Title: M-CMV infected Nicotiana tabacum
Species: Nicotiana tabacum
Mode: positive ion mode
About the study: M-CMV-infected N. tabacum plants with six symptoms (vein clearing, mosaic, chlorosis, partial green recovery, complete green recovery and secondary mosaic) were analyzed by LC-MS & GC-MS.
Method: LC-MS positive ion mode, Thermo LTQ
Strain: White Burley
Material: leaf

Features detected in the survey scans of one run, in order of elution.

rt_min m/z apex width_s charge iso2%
0.54 256.2 1.9e4 4 - -
0.54 727.7 1.9e4 5 - -
0.54 911.2 1.9e4 2 - -
0.54 709.6 1.8e4 2 - -
0.54 890.5 1.8e4 4 - -
0.54 273.7 1.8e4 5 - -
0.54 920.6 1.7e4 4 - -
0.54 561.9 1.7e4 3 - -
0.54 721.9 1.6e4 2 - -
0.54 318.1 1.6e4 3 - -
0.54 598.8 1.6e4 4 - -
0.54 679.7 1.5e4 2 - -
0.54 677.4 1.5e4 3 - -
0.54 739.0 1.4e4 8 - -
0.54 508.6 1.4e4 2 - -
0.54 871.9 1.3e4 2 - -
0.54 888.4 1.1e4 3 - -
0.55 252.0 5.1e4 2 - -
0.55 401.8 5.1e4 5 - -
0.55 402.7 5.0e4 4 - -
0.55 601.3 4.9e4 4 - -
0.55 629.0 4.6e4 3 - -
0.55 332.8 4.2e4 4 - -
0.55 473.8 3.9e4 4 - -
0.55 183.6 3.9e4 3 - -
0.55 516.9 3.8e4 5 - -
0.55 246.3 3.4e4 4 - -
0.55 431.6 3.4e4 3 - -
0.55 433.2 3.3e4 3 - -
0.55 496.8 3.3e4 5 - -
0.55 769.3 3.2e4 4 - -
0.55 362.8 3.1e4 4 - -
0.55 552.9 3.0e4 5 1 -
0.55 558.0 3.0e4 5 - -
0.55 543.1 2.9e4 4 - -
0.55 628.1 2.9e4 2 - -
0.55 817.4 2.9e4 2 1 -
0.55 205.9 2.8e4 5 - -
0.55 481.9 2.8e4 4 - -
0.55 759.7 2.8e4 4 - -
0.55 266.8 2.7e4 4 - -
0.55 264.9 2.7e4 5 - -
0.55 671.8 2.6e4 4 - -
0.55 735.2 2.5e4 3 - -
0.55 360.7 2.5e4 5 - -
0.55 654.8 2.5e4 3 - -
0.55 426.0 2.4e4 5 - -
0.55 429.0 2.4e4 5 - -
0.55 512.3 2.4e4 3 - -
0.55 702.1 2.3e4 4 - -
0.55 706.4 2.2e4 5 1 -
0.55 255.0 2.2e4 3 - -
0.55 780.1 2.2e4 2 - -
0.55 502.8 2.1e4 2 - -
0.55 494.3 2.1e4 3 - -
0.55 596.2 2.1e4 4 - -
0.55 900.9 2.0e4 5 1 -
0.55 507.7 2.0e4 3 - -
0.55 668.0 2.0e4 6 - -
0.55 954.8 2.0e4 5 - -
0.55 689.0 1.9e4 3 - -
0.55 869.2 1.9e4 2 - -
0.55 395.3 1.9e4 3 - -
0.55 382.4 1.9e4 5 - -
0.55 975.3 1.8e4 5 - -
0.55 908.1 1.7e4 2 - -
0.55 813.1 1.7e4 5 1 -
0.55 495.3 1.6e4 5 - -
0.55 465.6 1.6e4 5 - -
0.55 930.0 1.4e4 5 - -
0.55 597.8 1.4e4 3 - -
0.55 469.1 1.3e4 5 - -
0.55 935.0 1.2e4 5 - -
0.55 192.9 5.6e4 5 - -
0.55 148.2 4.8e4 5 - -
0.55 416.7 4.5e4 5 - -
0.55 182.9 4.3e4 3 - -
0.55 736.0 4.1e4 2 - -
0.55 759.1 3.8e4 3 - -
0.55 552.5 3.7e4 3 - -
0.55 750.0 3.7e4 3 - -
0.55 530.9 3.4e4 5 - -
0.55 473.1 3.3e4 4 - -
0.55 563.7 3.1e4 2 - -
0.55 489.2 3.0e4 2 - -
0.55 238.1 3.0e4 2 - -
0.55 425.0 2.9e4 4 - -
0.55 602.0 2.8e4 3 - -
0.55 447.2 2.7e4 2 - -
0.55 763.3 2.4e4 4 - -
0.55 497.8 2.4e4 4 - -
0.55 494.7 2.4e4 3 - -
0.55 488.1 2.4e4 5 - -
0.55 174.0 2.3e4 5 - -
0.55 476.9 2.3e4 3 - -
0.55 483.3 2.2e4 3 - -
0.55 745.0 2.2e4 3 - -
0.55 559.9 2.1e4 5 - -
0.55 671.4 2.1e4 3 - -
0.55 567.9 2.0e4 6 - -
0.55 889.6 2.0e4 2 - -
0.55 346.2 1.9e4 2 - -
0.55 501.9 1.9e4 2 - -
0.55 937.6 1.8e4 3 - -
0.55 811.0 1.8e4 3 - -
0.55 789.5 1.8e4 4 - -
0.55 866.2 1.8e4 4 - -
0.55 873.6 1.8e4 2 - -
0.55 657.9 1.6e4 2 - -
0.55 270.3 1.5e4 3 - -
0.55 835.6 1.4e4 5 - -
0.55 746.6 1.3e4 3 - -
0.55 646.0 1.3e4 5 - -
0.55 189.9 1.3e4 4 - -
0.55 851.7 1.3e4 6 - -
0.55 239.9 1.2e4 4 - -
0.56 415.8 6.1e4 5 - -
0.56 117.1 4.1e4 6 - -
0.56 263.9 3.7e4 5 - -
0.56 514.0 3.6e4 2 - -
0.56 673.0 3.6e4 3 - -
0.56 347.2 3.3e4 5 - -
0.56 212.8 3.1e4 2 - -
0.56 444.1 3.1e4 6 - -
0.56 403.8 3.0e4 3 - -
0.56 665.0 2.9e4 4 - -
0.56 187.9 2.7e4 5 - -
0.56 660.2 2.3e4 5 - -
0.56 688.0 2.2e4 5 - -
0.56 747.7 2.2e4 4 - -
0.56 430.0 2.2e4 3 - -
0.56 257.1 2.1e4 2 - -
0.56 668.9 2.1e4 4 - -
0.56 192.0 2.1e4 4 - -
0.56 499.0 2.1e4 4 - -
0.56 474.1 2.0e4 5 - -
0.56 591.3 1.9e4 2 - -
0.56 607.4 1.9e4 3 - -
0.56 816.3 1.9e4 3 - -
0.56 930.8 1.8e4 3 - -
0.56 856.6 1.8e4 5 - -
0.56 554.7 1.7e4 2 - -
0.56 823.6 1.6e4 4 - -
0.56 435.6 1.5e4 4 - -
0.56 492.7 1.5e4 2 - -
0.56 940.7 1.5e4 4 - -
0.56 617.7 1.3e4 3 - -
0.56 322.5 1.2e4 3 - -
0.57 263.0 6.3e4 2 - -
0.57 217.0 4.2e4 4 - -
0.57 261.0 3.9e4 5 - -
0.57 430.7 3.9e4 2 - -
0.57 142.2 3.6e4 5 - -
0.57 684.5 3.4e4 2 - -
0.57 729.8 3.3e4 2 1 -
0.57 389.5 3.2e4 4 - -
0.57 543.7 3.2e4 3 - -
0.57 758.7 3.2e4 5 - -
0.57 642.4 3.0e4 2 - -
0.57 461.2 3.0e4 4 - -
0.57 726.3 3.0e4 3 - -
0.57 839.9 2.9e4 2 - -
0.57 619.6 2.8e4 2 - -
0.57 318.4 2.8e4 4 - -
0.57 349.8 2.8e4 5 - -
0.57 678.2 2.7e4 3 - -
0.57 582.9 2.7e4 4 - -
0.57 674.8 2.3e4 5 - -
0.57 858.3 2.3e4 4 - -
0.57 561.3 2.2e4 3 - -
0.57 529.6 2.2e4 5 - -
0.57 580.9 2.2e4 7 - -
0.57 517.9 2.2e4 2 - -
0.57 486.2 2.1e4 4 - -
0.57 472.2 2.1e4 4 - -
0.57 484.9 2.1e4 6 - -
0.57 633.5 2.1e4 4 - -
0.57 863.2 2.1e4 3 - -
0.57 695.1 2.0e4 4 - -
0.57 699.1 2.0e4 4 - -
0.57 878.0 2.0e4 4 - -
0.57 911.5 2.0e4 2 - -
0.57 987.9 1.8e4 3 - -
0.57 659.1 1.8e4 5 - -
0.57 650.4 1.8e4 5 - -
0.57 663.8 1.8e4 5 - -
0.57 933.8 1.8e4 3 - -
0.57 638.2 1.8e4 5 - -
0.57 647.8 1.8e4 4 - -
0.57 924.2 1.6e4 7 - -
0.57 691.9 1.6e4 6 - -
0.57 933.1 1.5e4 4 - -
0.57 770.2 1.4e4 3 - -
0.57 269.2 1.3e4 2 - -
0.57 609.4 1.1e4 2 - -
0.57 414.9 5.5e4 3 - -
0.57 262.2 4.9e4 3 - -
0.57 480.2 4.7e4 2 - -
0.57 486.8 4.0e4 5 - -
0.57 599.8 3.9e4 2 - -
0.57 529.0 3.7e4 6 - -
0.57 716.7 3.6e4 4 - -
0.57 409.7 3.4e4 4 - -
0.57 445.0 3.4e4 2 - -
0.57 728.6 3.1e4 3 - -
0.57 126.0 3.1e4 5 - -
0.57 689.4 2.7e4 3 - -
0.57 594.2 2.6e4 2 - -
0.57 821.1 2.5e4 6 - -
0.57 231.0 2.4e4 6 - -
0.57 743.0 2.4e4 5 - -
0.57 754.0 2.3e4 3 - -
0.57 888.9 2.3e4 3 - -
0.57 720.9 2.2e4 6 - -
0.57 632.2 1.8e4 3 - -
0.57 582.0 1.8e4 2 - -
0.57 952.2 1.8e4 2 - -
0.57 747.2 1.7e4 3 - -
0.57 527.8 1.6e4 2 - -
0.57 363.5 1.6e4 3 - -
0.57 382.9 1.6e4 2 - -
0.57 833.6 1.5e4 4 - -
0.57 641.1 1.5e4 5 - -
0.57 468.3 1.5e4 3 - -
0.57 603.3 1.5e4 2 - -
0.58 286.8 5.3e4 7 - -
0.58 514.8 4.4e4 2 - -
0.58 487.4 3.3e4 3 - -
0.58 732.4 3.2e4 4 - -
0.58 276.9 2.9e4 7 - -
0.58 252.8 2.9e4 6 - -
0.58 545.8 2.9e4 2 - -
0.58 557.0 2.5e4 5 - -
0.58 516.1 2.5e4 3 - -
0.58 562.8 2.4e4 4 - -
0.58 459.2 2.2e4 2 - -
0.58 787.9 2.2e4 3 - -
0.58 288.0 2.0e4 6 - -
0.58 637.3 1.9e4 5 - -
0.58 750.9 1.9e4 3 - -
0.58 524.1 1.7e4 5 - -
0.58 772.7 1.7e4 5 - -
0.58 681.1 1.7e4 3 - -
0.58 827.8 1.7e4 5 - -
0.58 722.8 1.3e4 4 - -
0.58 585.5 1.3e4 3 - -
0.58 994.9 1.2e4 3 - -
0.59 617.0 2.2e4 6 - -
0.59 555.9 1.8e4 5 - -
0.59 697.0 1.7e4 3 - -
0.59 782.8 1.5e4 5 - -
0.59 255.2 1.4e4 3 - -
0.60 317.2 4.5e4 5 - -
0.60 604.0 2.4e4 4 - -
0.60 285.9 2.1e4 2 - -
0.60 436.9 2.0e4 2 - -
0.60 587.9 1.6e4 4 - -
0.60 284.1 1.6e4 3 - -
0.60 566.2 1.5e4 4 - -
0.60 86.0 1.2e4 3 - -
0.60 317.1 5.6e4 3 - -
0.60 351.0 4.8e4 3 - -
0.60 239.0 4.1e4 2 - -
0.60 450.9 4.0e4 3 1 -
0.60 186.9 4.0e4 3 - -
0.60 298.8 3.6e4 3 - -
0.60 690.5 2.9e4 3 - -
0.60 452.9 2.7e4 4 - -
0.60 564.9 2.3e4 6 - -
0.60 201.1 2.2e4 5 - -
0.60 635.0 2.2e4 3 - -
0.60 734.6 1.9e4 7 - -
0.60 353.0 1.6e4 3 - -
0.60 854.8 1.5e4 5 - -
0.60 481.0 1.5e4 1 - -
0.60 818.7 1.5e4 2 1 -
0.60 932.5 1.4e4 5 - -
0.60 633.8 1.3e4 3 - -
0.60 642.9 1.3e4 2 - -
0.60 648.9 1.3e4 3 - -
0.60 590.7 1.2e4 5 - -
0.61 323.0 6.5e4 2 - -
0.61 406.9 5.3e4 2 - -
0.61 602.7 4.7e4 2 - -
0.61 534.8 4.1e4 2 - -
0.61 337.1 3.7e4 2 - -
0.61 618.8 3.4e4 5 - -
0.61 420.8 3.4e4 2 - -
0.61 173.0 3.3e4 3 - -
0.61 688.6 2.6e4 5 - -
0.61 702.8 2.5e4 5 - -
0.61 171.9 2.0e4 4 - -
0.61 325.3 1.9e4 3 - -
0.61 324.4 1.8e4 2 - -
0.62 490.8 5.4e4 2 - -
0.62 740.7 5.2e4 2 - -
0.62 658.8 3.5e4 1 - -
0.62 770.6 2.7e4 2 - -
0.62 756.3 2.6e4 3 - -
0.62 657.9 2.2e4 2 - -
0.62 744.5 2.1e4 4 1 -
0.62 576.7 2.0e4 3 - -
0.62 894.7 1.6e4 2 - -
0.62 726.7 1.5e4 3 - -
0.62 687.7 1.3e4 1 - -
0.62 809.6 1.2e4 3 - -
0.62 442.9 4.1e4 3 - -
0.62 462.5 3.2e4 2 - -
0.62 343.1 2.9e4 2 - -
0.62 612.5 2.2e4 7 - -
0.62 781.8 1.6e4 6 - -
0.62 830.4 1.4e4 3 - -
0.63 526.8 6.5e4 2 - -
0.63 629.7 5.6e4 2 - -
0.63 800.5 5.4e4 2 - -
0.63 718.7 5.0e4 2 - -
0.63 962.4 4.9e4 2 1 -
0.63 585.4 4.5e4 2 - -
0.63 670.2 4.5e4 2 - -
0.63 754.7 4.4e4 3 1 -
0.63 884.6 4.4e4 1 - -
0.63 798.5 4.4e4 2 - -
0.63 358.9 4.3e4 2 - -
0.63 610.8 4.3e4 3 - -
0.63 630.6 4.3e4 3 1 -
0.63 753.5 4.1e4 3 - -
0.63 671.8 4.1e4 3 1 -
0.63 882.5 4.0e4 2 1 -
0.63 802.6 3.8e4 1 - -
0.63 694.5 3.4e4 2 - -
0.63 594.6 3.4e4 3 - -
0.63 295.0 3.3e4 2 - -
0.63 668.4 3.2e4 2 - -
0.63 838.6 3.0e4 2 - -
0.63 837.6 2.8e4 2 - -
0.63 762.6 2.7e4 3 - -
0.63 587.0 2.6e4 2 - -
0.63 886.6 2.6e4 3 - -
0.63 778.9 2.3e4 3 - -
0.63 840.3 2.2e4 2 - -
0.63 709.8 1.9e4 3 - -
0.63 822.3 1.7e4 4 - -
0.63 804.8 1.7e4 4 - -
0.63 996.0 1.7e4 3 - -
0.63 717.9 1.7e4 5 - -
0.63 946.5 1.6e4 3 - -
0.63 968.5 1.6e4 3 - -
0.63 914.6 1.6e4 2 - -
0.63 926.6 1.5e4 4 - -
0.63 958.6 1.2e4 3 - -
0.63 444.9 1.2e4 4 - -
0.64 632.6 6.5e4 1 - -
0.64 464.7 6.3e4 1 - -
0.64 542.1 5.8e4 2 - -
0.64 381.0 4.8e4 1 - -
0.64 880.5 4.4e4 4 1 -
0.64 259.0 4.4e4 2 - -
0.64 510.7 4.2e4 2 - -
0.64 190.9 3.9e4 3 - -
0.64 213.0 3.8e4 2 - -
0.64 754.3 3.6e4 1 1 -
0.64 634.7 3.5e4 2 1 -
0.64 297.0 3.5e4 1 - -
0.64 670.6 3.5e4 2 - -
0.64 550.8 3.1e4 2 - -
0.64 588.8 2.3e4 3 - -
0.64 122.0 2.3e4 2 - -
0.64 618.4 2.2e4 3 - -
0.64 756.7 2.2e4 3 - -
0.64 906.7 2.1e4 4 - -
0.64 793.7 1.8e4 2 - -
0.64 679.7 1.8e4 2 - -
0.64 923.7 1.6e4 3 - -
0.64 86.9 1.5e4 4 - -
0.64 972.1 1.3e4 4 - -
0.64 747.2 1.3e4 2 - -
0.64 950.4 1.2e4 2 - -
0.64 700.6 6.3e4 2 - -
0.64 702.5 6.2e4 1 1 -
0.64 626.0 5.9e4 2 - -
0.64 342.6 5.8e4 1 - -
0.64 784.4 5.8e4 2 1 -
0.64 616.8 5.5e4 2 - -
0.64 366.9 5.2e4 3 - -
0.64 536.8 4.2e4 2 - -
0.64 704.6 3.9e4 1 1 -
0.64 786.6 3.9e4 2 - -
0.64 620.8 3.8e4 2 - -
0.64 780.4 3.6e4 3 - -
0.64 100.0 3.5e4 1 - -
0.64 211.0 3.1e4 3 - -
0.64 774.5 3.1e4 3 1 -
0.64 985.4 3.0e4 2 - -
0.64 584.0 2.8e4 3 - -
0.64 499.9 2.8e4 2 - -
0.64 685.8 2.8e4 1 - -
0.64 832.6 2.7e4 3 - -
0.64 876.5 2.6e4 3 - -
0.64 584.7 2.6e4 3 - -
0.64 752.5 2.5e4 3 - -
